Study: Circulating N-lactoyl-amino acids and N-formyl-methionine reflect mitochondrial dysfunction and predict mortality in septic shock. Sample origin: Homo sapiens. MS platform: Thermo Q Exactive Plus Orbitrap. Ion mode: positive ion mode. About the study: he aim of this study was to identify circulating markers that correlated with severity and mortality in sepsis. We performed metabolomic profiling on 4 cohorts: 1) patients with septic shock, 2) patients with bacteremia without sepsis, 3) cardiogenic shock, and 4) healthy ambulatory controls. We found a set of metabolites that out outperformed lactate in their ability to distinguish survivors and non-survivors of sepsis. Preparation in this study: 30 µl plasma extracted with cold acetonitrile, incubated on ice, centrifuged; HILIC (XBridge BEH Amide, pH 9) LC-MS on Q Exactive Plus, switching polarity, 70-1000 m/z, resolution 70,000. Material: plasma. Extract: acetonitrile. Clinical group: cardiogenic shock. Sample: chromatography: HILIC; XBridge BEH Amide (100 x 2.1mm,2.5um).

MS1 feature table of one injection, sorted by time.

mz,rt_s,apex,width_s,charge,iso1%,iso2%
517.063,310,3.0e5,6,-,-,-
133.059,310,3.0e5,9,-,-,-
360.150,310,3.0e5,5,-,-,-
238.074,310,2.8e5,5,-,-,-
177.033,310,2.6e5,5,-,-,-
386.146,310,2.3e5,10,-,-,-
160.025,310,2.2e5,7,-,-,-
185.103,310,1.6e5,9,-,-,-
366.170,310,1.5e5,5,-,-,-
117.055,310,1.2e5,12,-,-,-
229.544,310,1.2e5,7,-,-,-
115.049,310,1.2e5,9,-,-,-
150.086,310,1.0e5,9,-,-,-
115.039,310,1.0e5,8,-,-,-
213.123,310,9.0e4,13,-,-,-
142.086,310,6.8e4,16,-,-,-
206.122,310,6.5e4,8,-,-,-
224.044,310,5.5e4,7,-,-,-
391.102,312,1.0e6,19,1,15,-
203.063,312,9.7e5,16,-,-,-
247.092,312,9.6e5,5,-,-,-
143.082,312,9.2e5,5,-,-,-
168.096,312,4.1e5,10,-,-,-
150.058,312,3.9e5,13,-,-,-
203.066,312,3.4e5,16,-,-,-
169.080,312,2.9e5,7,-,-,-
370.063,312,2.6e5,5,-,-,-
205.097,312,2.4e5,16,-,-,-
463.157,312,2.4e5,5,-,-,-
371.125,312,2.1e5,6,-,-,-
111.055,312,2.0e5,16,-,-,-
302.072,312,1.8e5,10,-,-,-
337.142,312,1.6e5,14,-,-,-
469.973,312,1.5e5,5,-,-,-
112.018,312,1.3e5,8,-,-,-
96.044,312,1.1e5,14,-,-,-
452.737,312,9.4e4,5,-,-,-
180.539,312,8.0e4,10,-,-,-
415.132,312,6.5e4,7,-,-,-
109.060,312,6.4e4,13,-,-,-
87.055,312,6.0e4,14,-,-,-
118.050,312,5.8e4,16,-,-,-
133.097,312,5.4e4,12,-,-,-
317.056,313,6.8e5,20,1,11,-
203.061,313,6.2e5,17,-,-,-
132.066,313,4.9e5,6,-,-,-
144.982,313,3.4e5,19,-,-,-
480.088,313,3.3e5,5,-,-,-
218.139,313,3.2e5,6,-,-,-
120.081,313,2.7e5,15,-,-,-
111.020,313,2.6e5,8,-,-,-
224.059,313,2.3e5,6,-,-,-
281.164,313,2.2e5,5,-,-,-
203.037,313,2.2e5,15,-,-,-
84.044,313,2.1e5,31,-,-,-
339.038,313,2.0e5,12,-,-,-
178.071,313,1.7e5,10,-,-,-
139.988,313,1.7e5,13,-,-,-
359.077,313,1.6e5,8,-,-,-
519.101,313,1.5e5,10,-,-,-
188.092,313,1.5e5,15,-,-,-
215.983,313,1.2e5,9,-,-,-
301.118,313,1.2e5,12,-,-,-
409.112,313,1.2e5,9,-,-,-
187.079,313,1.1e5,16,-,-,-
148.060,313,9.2e4,10,-,-,-
142.050,313,8.7e4,7,-,-,-
264.138,313,8.7e4,5,-,-,-
266.069,313,8.5e4,9,-,-,-
180.069,313,8.5e4,5,-,-,-
161.023,313,8.4e4,6,-,-,-
195.121,313,7.1e4,16,-,-,-
254.089,313,7.0e4,7,-,-,-
172.957,313,6.0e4,5,-,-,-
426.166,313,5.5e4,6,-,-,-
279.159,313,4.6e4,13,-,-,-
105.074,314,1.0e6,6,-,-,-
203.043,314,1.0e6,16,-,-,-
80.948,314,4.9e5,6,-,-,-
277.090,314,3.1e5,6,-,-,-
174.957,314,2.3e5,9,-,-,-
402.054,314,2.0e5,8,-,-,-
285.116,314,1.9e5,5,-,-,-
247.060,314,1.7e5,9,-,-,-
203.071,314,1.6e5,16,-,-,-
164.092,314,1.5e5,8,-,-,-
74.060,314,1.5e5,18,-,-,-
541.083,314,1.4e5,6,-,-,-
283.140,314,1.4e5,4,-,-,-
176.953,314,1.0e5,8,-,-,-
260.150,314,7.8e4,8,-,-,-
217.980,314,7.7e4,5,-,-,-
261.011,314,7.7e4,7,-,-,-
76.039,314,7.5e4,12,-,-,-
159.113,314,7.3e4,8,-,-,-
254.100,314,5.9e4,6,-,-,-
100.051,314,5.2e4,9,-,-,-
347.095,314,5.2e4,12,-,-,-
334.083,314,5.2e4,11,-,-,-
88.039,314,4.9e4,6,-,-,-
